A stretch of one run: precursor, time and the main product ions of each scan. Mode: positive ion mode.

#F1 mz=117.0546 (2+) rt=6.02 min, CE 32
71.069 6
71.952 4
72.081 7
84.960 100
100.112 11
102.970 3

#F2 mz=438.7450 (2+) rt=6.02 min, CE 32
70.065 6
72.081 5
84.044 6
84.081 34
95.352 3
110.072 20
112.087 3
129.102 34
195.085 6
218.313 3
240.136 3
302.792 4
307.804 3
315.194 4
394.220 6
416.219 4
429.727 5
430.234 10
438.746 100
442.276 7
460.281 14
545.297 6
655.352 3
656.328 4

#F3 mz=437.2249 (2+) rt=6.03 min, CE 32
70.065 100
72.081 6
84.045 27
84.081 16
86.097 6
101.071 10
110.072 57
117.066 10
120.081 57
121.084 8
129.102 11
136.076 15
145.060 12
156.077 6
157.098 9
166.061 8
185.093 13
235.120 9
319.142 7
336.673 11
393.217 39
393.719 11
415.231 22
437.227 19
477.747 8
478.253 8
526.270 6
526.776 12

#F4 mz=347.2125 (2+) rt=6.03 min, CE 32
84.081 55
88.040 9
110.072 17
125.752 7
129.104 15
136.078 12
179.810 8
301.086 48
302.783 14
319.097 76
338.215 8
347.215 100
426.272 9
444.271 8
462.299 8

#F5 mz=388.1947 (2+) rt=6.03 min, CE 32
59.612 5
80.359 5
84.081 10
86.097 13
88.040 8
110.072 36
117.066 9
120.081 100
122.580 5
129.104 6
133.773 6
142.086 7
145.061 10
156.077 29
207.113 7
231.099 7
249.099 7
267.109 11
302.783 16
316.160 6
397.220 6
484.250 8
497.747 6

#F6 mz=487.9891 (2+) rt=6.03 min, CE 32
70.065 33
72.081 51
84.045 19
84.081 23
86.097 9
106.050 29
110.072 37
120.081 100
127.087 11
129.102 44
136.076 16
142.087 9
186.125 10
187.108 96
188.112 9
201.125 15
215.103 29
229.119 15
253.122 11
433.202 9
532.276 32
604.827 39
605.332 15
661.320 29
678.353 12
678.861 11
760.386 41
761.376 15

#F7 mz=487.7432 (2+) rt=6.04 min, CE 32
70.065 37
72.081 42
84.044 16
84.081 21
86.097 14
88.039 11
102.055 8
106.050 29
110.071 43
120.081 100
121.085 8
129.102 34
136.076 20
186.124 18
187.107 57
201.125 12
215.101 23
229.118 9
253.117 8
481.578 8
532.276 24
604.824 30
605.324 22
661.315 16
678.359 15
678.867 14
760.382 32
761.383 9

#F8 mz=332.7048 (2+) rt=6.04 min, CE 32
53.324 8
70.065 16
84.081 18
86.097 22
110.072 42
112.087 10
155.118 13
156.078 23
175.120 21
183.115 11
218.872 13
258.080 10
297.191 9
301.088 60
305.690 17
312.180 12
314.695 32
315.197 41
319.096 100
323.701 54
324.209 14
332.705 70
442.796 8

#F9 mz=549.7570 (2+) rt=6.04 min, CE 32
84.045 73
84.081 28
86.096 70
102.055 29
110.072 100
129.066 67
129.101 13
136.075 12
147.076 24
195.080 13
201.124 21
212.103 20
225.098 43
240.098 65
241.083 15
258.108 23
267.109 18
338.098 12
354.141 17
355.125 68
413.177 27
440.216 26
468.213 23
500.209 61
540.772 12
613.294 52
726.375 11
841.403 30

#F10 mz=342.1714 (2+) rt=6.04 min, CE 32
86.096 46
88.039 7
100.039 2
110.071 34
138.091 3
141.102 9
155.118 2
156.077 85
156.102 8
157.080 4
159.077 4
183.113 9
184.095 4
187.072 3
201.124 100
202.127 8
229.118 7
251.150 3
269.161 10
340.197 4
455.225 28
456.227 5

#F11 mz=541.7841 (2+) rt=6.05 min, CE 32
84.045 10
84.081 18
86.097 17
101.071 3
102.055 3
110.072 21
112.075 33
116.070 15
129.066 4
129.102 32
136.075 7
197.103 4
240.136 3
268.130 9
325.146 6
386.228 4
405.714 7
442.277 12
448.257 5
462.260 4
505.792 11
506.285 6
519.789 100
519.971 3
520.289 46
541.779 5
570.367 3
771.469 6

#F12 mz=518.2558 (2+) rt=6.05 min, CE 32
72.081 55
84.044 39
84.081 49
86.096 100
88.039 9
101.071 15
102.055 13
110.071 90
120.081 21
129.102 58
136.075 9
156.077 53
159.076 15
185.166 14
187.071 9
201.123 68
226.119 9
248.159 9
518.260 16
552.293 28
552.798 15
585.310 14
585.559 13
589.572 16
589.817 20
590.067 16
590.313 9
601.823 11

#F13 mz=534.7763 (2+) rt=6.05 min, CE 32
84.045 28
84.081 50
86.096 47
101.071 11
102.055 13
110.071 32
129.102 37
130.050 8
130.087 6
136.075 5
140.072 4
147.077 5
147.115 6
156.078 5
185.165 14
201.124 6
213.161 5
231.103 5
444.293 5
462.299 13
516.759 6
525.774 37
526.272 20
534.779 100
599.979 5
636.672 6
636.999 8
663.365 5

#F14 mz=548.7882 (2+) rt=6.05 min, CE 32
84.045 41
84.081 47
86.096 44
101.071 12
102.055 18
110.071 72
129.066 41
129.102 17
133.061 9
136.076 20
147.077 13
201.125 14
225.099 28
240.097 34
258.110 14
267.110 10
354.141 13
355.124 35
413.183 11
440.217 15
460.280 11
468.211 12
500.209 37
540.274 18
540.778 10
548.785 100
613.296 31
841.409 17

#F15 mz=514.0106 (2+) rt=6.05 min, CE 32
72.081 91
74.060 29
84.045 49
84.081 65
84.092 9
86.097 95
101.071 17
102.055 17
110.071 100
129.102 56
130.050 10
136.076 23
147.077 13
185.165 18
187.145 13
355.655 12
369.653 12
495.306 37
500.247 13
504.747 10
509.243 8
510.005 9
514.015 60
533.272 17
575.953 14
576.287 10
644.977 10
650.987 9

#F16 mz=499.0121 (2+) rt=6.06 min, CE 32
70.029 8
70.065 35
72.081 20
84.045 44
84.081 43
86.096 52
88.039 11
101.071 13
105.066 20
106.051 13
110.071 100
120.082 15
129.066 10
129.102 42
133.061 9
136.077 26
156.078 14
164.118 8
181.061 11
201.125 9
209.141 9
462.294 13
482.477 9
494.243 14
592.301 23
592.627 13
629.643 12
675.798 8

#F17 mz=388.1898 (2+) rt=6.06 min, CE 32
59.636 14
72.916 13
84.080 42
86.097 18
90.279 15
110.072 47
118.140 14
120.081 100
156.078 20
208.156 16
298.025 14
366.109 19
376.198 17

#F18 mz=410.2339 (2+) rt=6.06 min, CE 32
84.045 8
84.081 53
86.096 34
110.072 41
129.102 36
130.086 8
132.102 10
136.076 89
147.044 7
147.113 11
156.077 24
183.114 6
195.088 14
201.123 32
229.120 9
235.130 6
247.129 55
279.098 16
297.107 8
315.193 6
340.199 9
341.202 12
392.718 11
401.229 11
401.721 32
410.232 100
442.266 6
460.280 18

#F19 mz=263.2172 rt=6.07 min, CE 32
70.065 9
116.071 100
120.081 90

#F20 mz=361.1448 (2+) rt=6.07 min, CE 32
86.096 32
88.040 4
110.071 51
156.077 19
189.578 4
198.581 3
201.123 12
224.086 5
247.090 22
247.591 4
280.632 3
294.628 6
303.141 10
303.632 43
304.134 9
308.625 3
310.107 6
328.119 8
340.195 5
352.142 4
352.635 6
361.145 100
376.167 5
388.165 7
432.155 3
449.181 3
493.173 11
584.222 5

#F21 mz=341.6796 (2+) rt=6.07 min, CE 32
86.096 41
88.039 7
110.071 32
138.091 4
141.102 8
156.077 82
156.102 7
159.076 4
183.113 9
184.096 3
187.071 2
201.124 100
229.119 7
251.149 2
269.161 10
437.215 3
454.239 3
455.226 29

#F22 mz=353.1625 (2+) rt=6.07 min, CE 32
86.097 16
88.039 3
110.072 56
120.081 4
156.077 100
156.100 4
157.080 5
159.076 8
178.060 3
201.124 33
225.121 3
227.140 3
229.115 6
251.100 3
251.153 3
269.162 13
294.143 5
295.650 5
340.210 9
353.164 63
366.126 17
415.186 4
455.226 7
477.207 5
522.258 3
550.262 3
568.298 4
683.329 7

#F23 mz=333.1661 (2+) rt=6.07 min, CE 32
69.070 4
70.029 6
84.044 5
86.096 26
88.039 11
110.071 53
115.050 19
138.092 7
141.102 5
146.060 15
155.118 33
156.077 100
157.081 5
159.094 7
183.113 53
188.071 90
201.124 22
205.097 29
211.109 4
225.103 6
269.161 14
289.650 12
290.151 4
301.088 6
319.096 8
340.197 11
437.214 14
455.223 18

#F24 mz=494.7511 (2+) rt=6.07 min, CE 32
70.065 11
72.081 17
84.045 12
84.081 11
86.096 9
101.071 4
102.055 11
110.071 12
112.087 4
120.081 30
129.103 15
130.050 8
141.102 7
142.086 8
147.077 13
156.102 15
183.113 4
201.124 100
202.126 6
229.118 30
239.150 4
294.145 6
380.696 4
416.177 4
532.277 14
661.314 13
760.386 36
761.385 11

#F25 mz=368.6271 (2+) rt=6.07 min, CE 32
82.053 8
84.081 9
86.097 65
88.039 21
109.063 8
110.071 72
112.087 6
141.103 10
156.077 35
156.103 6
183.114 13
201.124 100
229.119 8
232.074 10
254.585 9
280.074 7
302.612 8
311.130 8
311.618 24
316.611 12
325.105 8
359.632 8
360.127 17
392.141 7
404.141 7
430.119 9
447.141 6
509.141 19

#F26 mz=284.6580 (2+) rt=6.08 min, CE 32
86.097 9
110.071 3
138.053 19
156.077 7
188.068 100

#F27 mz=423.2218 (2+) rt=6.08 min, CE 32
70.065 4
72.081 41
88.039 3
102.055 2
112.087 3
115.087 4
127.087 10
142.086 12
169.097 6
175.119 3
183.113 4
187.108 100
188.111 6
201.123 10
215.103 27
229.118 9
239.150 4
274.187 6
287.135 7
304.162 3
316.174 6
403.230 20
404.233 3
502.298 3
532.273 17
533.275 3
631.341 30
632.345 6

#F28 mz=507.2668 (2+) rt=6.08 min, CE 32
72.081 9
83.061 5
84.044 21
84.081 12
86.097 43
101.071 6
110.072 100
111.075 5
120.081 13
129.102 20
136.075 24
141.103 5
165.056 7
182.082 8
187.143 5
201.123 47
209.139 12
229.119 5
237.135 7
393.213 9
495.735 6
498.246 5
502.727 6
502.980 7
507.260 40
565.945 9
566.279 6
785.408 7

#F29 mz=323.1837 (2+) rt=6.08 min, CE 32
53.836 14
84.081 38
96.258 13
110.072 100
156.077 51
190.875 23
208.884 42
218.869 65
258.864 25
275.125 25
276.868 23
305.174 83
308.901 29
313.685 19
314.183 61
314.682 25
594.570 16

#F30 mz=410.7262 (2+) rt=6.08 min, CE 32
70.029 4
84.081 9
86.096 19
91.055 4
110.071 5
119.049 5
129.102 5
132.102 13
136.076 100
137.080 6
147.043 4
155.118 2
201.123 30
229.119 2
247.129 71
248.133 6
262.070 4
279.098 20
280.099 2
297.108 4
364.185 3
392.182 2
401.721 2

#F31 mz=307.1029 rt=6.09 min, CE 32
62.982 1
77.969 1
116.993 1
149.068 3
158.019 6
160.034 4
216.000 1
216.048 32
302.765 1
307.103 100

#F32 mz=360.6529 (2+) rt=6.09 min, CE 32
86.097 16
110.072 66
111.074 4
120.081 6
156.077 19
201.124 6
207.113 11
208.114 6
215.081 7
223.595 9
229.079 4
237.592 4
238.084 6
246.597 12
247.092 7
271.133 4
271.625 5
280.136 14
280.638 5
294.132 7
294.630 10
303.139 59
303.637 23
308.132 5
338.102 4
352.145 4
360.652 100
583.244 7

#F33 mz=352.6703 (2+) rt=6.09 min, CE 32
86.096 12
87.055 8
88.040 4
110.071 68
156.077 87
157.078 4
158.093 4
178.058 7
186.087 4
201.124 39
228.136 4
229.118 14
269.160 11
295.155 6
334.150 4
339.163 5
340.196 5
343.163 16
352.670 100
366.125 5
408.182 4
414.199 16
476.222 6
521.271 7
549.258 6
567.313 4
682.363 11
683.350 4

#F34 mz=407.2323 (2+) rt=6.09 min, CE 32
70.029 8
70.065 100
72.081 12
84.044 9
86.097 26
87.056 36
88.039 7
110.071 16
112.087 12
115.050 12
132.077 47
201.124 10
203.103 93
209.056 9
226.083 21
239.150 16
243.110 27
256.178 8
263.141 11
280.131 8
367.212 7
389.715 23
390.208 24
472.288 28
498.273 10
571.361 43
572.357 10
611.361 9

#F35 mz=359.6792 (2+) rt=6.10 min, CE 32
60.045 8
84.045 4
86.096 8
87.056 10
101.072 10
110.072 37
118.087 4
120.081 45
144.082 7
156.077 47
162.091 17
173.128 9
201.124 5
207.113 100
208.116 9
220.120 4
221.104 5
235.108 11
248.112 8
249.096 10
266.124 7
267.109 14
284.137 6
303.137 9
350.675 5
351.195 4
484.251 22
485.252 5

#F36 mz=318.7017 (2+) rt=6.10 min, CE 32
60.081 9
84.081 52
85.029 58
110.071 65
129.102 12
130.066 67
130.086 7
144.100 5
147.112 8
155.091 6
156.077 11
159.114 8
176.071 29
260.091 20
266.162 12
270.660 6
284.172 21
291.685 21
292.184 8
299.202 10
300.691 29
301.081 5
301.199 9
309.697 26
310.196 10
318.702 100
426.271 8
444.271 7

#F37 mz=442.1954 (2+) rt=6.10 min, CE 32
70.065 28
72.081 27
79.561 8
84.044 33
84.081 18
86.096 22
110.072 100
116.868 7
129.102 14
136.076 19
201.126 20
290.148 41
311.159 15
320.161 13
347.659 42
368.668 31
369.170 16
377.672 50
435.898 14
486.732 9

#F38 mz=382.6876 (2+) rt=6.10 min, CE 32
70.029 16
70.065 18
72.081 20
84.081 10
87.055 6
110.072 9
112.087 10
120.081 100
127.050 27
166.086 94
167.088 6
173.055 19
177.103 25
223.108 54
254.125 13
257.640 16
271.152 15
354.176 16
359.685 6
386.177 7
443.198 20
478.272 10
514.272 8
542.270 22
582.243 6
592.313 18
593.310 8
599.285 13

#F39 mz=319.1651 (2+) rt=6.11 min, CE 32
60.080 10
84.081 87
85.028 93
110.071 94
129.102 23
130.066 100
130.086 10
144.101 8
147.114 15
155.093 15
156.077 20
159.115 9
176.072 39
218.866 8
260.091 35
266.162 20
284.172 32
291.688 30
292.181 8
299.200 20
300.692 42
301.080 9
301.185 13
309.695 44
310.199 15
426.264 13
427.262 8
444.273 13

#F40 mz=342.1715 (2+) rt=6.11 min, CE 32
86.096 44
87.056 3
87.100 3
88.039 10
98.024 2
100.040 3
110.072 38
141.067 3
141.102 9
156.047 3
156.077 84
156.103 9
157.080 4
158.092 7
183.113 11
184.098 3
186.088 10
201.080 3
201.124 100
202.127 9
229.118 7
251.151 2
269.163 11
299.173 3
340.200 5
437.219 4
454.242 16
455.237 6

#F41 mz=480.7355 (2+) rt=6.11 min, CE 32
70.065 3
72.081 34
88.040 3
112.087 3
115.087 3
127.087 8
142.087 10
169.098 6
170.080 2
187.108 100
188.111 5
215.103 36
216.107 2
239.151 6
241.130 3
259.091 3
287.135 2
314.172 2
373.688 7
403.234 3
416.178 4
433.204 3
532.273 31
533.275 5
647.301 21
648.300 4
746.369 22
747.373 5

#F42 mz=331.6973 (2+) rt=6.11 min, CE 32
60.056 7
70.065 16
81.070 4
110.071 16
112.087 12
133.590 5
140.082 3
156.077 12
156.593 13
157.107 8
158.094 4
175.119 31
185.096 4
235.119 3
284.161 4
294.169 4
297.185 4
304.681 6
305.176 4
312.178 31
313.181 4
313.687 62
314.188 20
315.193 6
322.692 100
323.193 34
331.698 49
470.268 4

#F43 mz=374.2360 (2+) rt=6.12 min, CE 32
72.081 72
84.081 38
86.096 58
110.071 36
129.103 9
130.087 15
147.114 13
156.078 8
166.062 10
187.109 15
215.105 10
234.126 10
251.150 31
284.175 9
297.188 9
315.194 21
333.211 12
356.230 12
356.730 7
365.232 39
365.735 12
374.241 100
397.259 26
424.264 10
442.277 8
532.270 14
616.381 9
647.312 9

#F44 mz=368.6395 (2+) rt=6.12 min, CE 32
70.065 11
84.081 14
86.097 55
88.039 14
110.072 100
130.066 25
132.081 15
136.076 10
144.080 24
156.078 43
159.092 85
161.043 13
201.125 42
211.065 17
231.576 15
254.584 41
281.591 16
302.122 10
302.810 11
311.125 19
311.624 12
316.121 13
324.160 22
340.203 16
345.631 11
351.136 62
359.631 24
368.634 63

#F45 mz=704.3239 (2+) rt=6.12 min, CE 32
101.071 37
110.071 100
126.055 60
129.102 24
132.102 34
138.055 53
144.066 50
186.076 57
201.124 63
204.087 44
229.118 17
245.186 20
343.160 20
414.198 17
704.329 57
734.394 17
734.725 21
735.058 17
759.733 15
802.082 30
802.419 45
802.755 33
803.094 14
856.095 20
856.435 26
856.772 22
1101.074 16
1101.580 23

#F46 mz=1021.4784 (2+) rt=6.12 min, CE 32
164.118 7
201.124 2
209.140 15
237.135 8
253.093 4
334.151 5
352.161 6
465.253 1
694.317 5
903.433 2
903.904 2
910.480 1
930.987 1
931.430 1
946.404 2
1012.463 4
1012.960 5
1013.458 4
1021.465 100
1096.557 5
1097.550 2
1211.593 2
1348.618 6
1349.616 3
1577.678 2
1690.742 1
1805.762 2
1806.811 1

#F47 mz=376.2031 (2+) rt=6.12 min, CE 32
60.045 8
64.000 7
82.066 9
84.045 12
84.081 16
87.055 10
101.071 13
102.056 9
110.071 8
116.070 9
120.081 40
129.066 10
129.103 29
130.087 23
147.114 14
162.094 13
196.145 9
207.113 100
235.106 9
258.144 15
276.152 15
302.788 9
363.166 9
500.282 9
517.303 11
649.699 9

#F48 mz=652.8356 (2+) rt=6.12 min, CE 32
101.071 30
102.055 18
110.072 100
129.102 33
130.050 19
140.070 17
147.077 25
185.165 86
203.103 16
213.159 30
231.098 18
241.084 15
259.095 15
652.829 49
756.037 32
756.371 33
756.706 20
757.052 12
787.370 18
792.720 27
793.050 48
793.384 54
793.718 27
794.053 16
798.722 29
799.057 29
799.390 23
799.729 13

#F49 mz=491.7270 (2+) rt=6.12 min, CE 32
70.065 4
72.081 10
74.060 3
84.045 6
84.081 4
86.097 10
102.055 2
110.072 8
119.082 2
120.081 2
129.102 4
136.076 6
173.130 2
187.109 11
215.103 6
239.152 3
403.230 2
427.204 8
427.709 3
434.213 6
434.711 2
451.186 3
482.725 2
491.727 100
532.275 9
533.278 2
581.794 2
960.452 4

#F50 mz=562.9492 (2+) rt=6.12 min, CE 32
84.045 100
84.081 16
85.028 6
86.097 95
87.099 6
101.071 33
102.055 5
110.072 51
126.055 27
129.066 6
129.102 22
132.102 24
136.076 21
138.054 20
144.066 22
168.065 6
186.077 22
201.123 44
204.086 17
235.145 8
266.159 6
343.162 6
692.030 8
697.702 8
734.381 5
759.393 6
759.721 11
765.731 5

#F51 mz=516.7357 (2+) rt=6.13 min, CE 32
72.081 15
84.045 28
84.081 34
86.096 42
88.039 8
101.071 10
102.055 7
106.050 31
110.071 100
120.081 98
121.085 14
129.102 48
136.075 24
156.076 11
182.081 8
196.107 6
201.124 19
209.140 14
237.134 10
505.979 9
506.224 14
506.471 11
509.920 8
589.572 7
647.326 31
647.849 10
720.867 18
721.362 9

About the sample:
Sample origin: Homo sapiens
Mass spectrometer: Thermo Q Exactive HF-X Orbitrap
Run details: clinical group: low semen quality; material: seminal plasma; birth outcome: Live birth; seminal quality: LSQ; chromatography: Reversed phase; Acquity UPLC HSS T3 C18 (100 x 2.1mm, 1.8um)
Dataset: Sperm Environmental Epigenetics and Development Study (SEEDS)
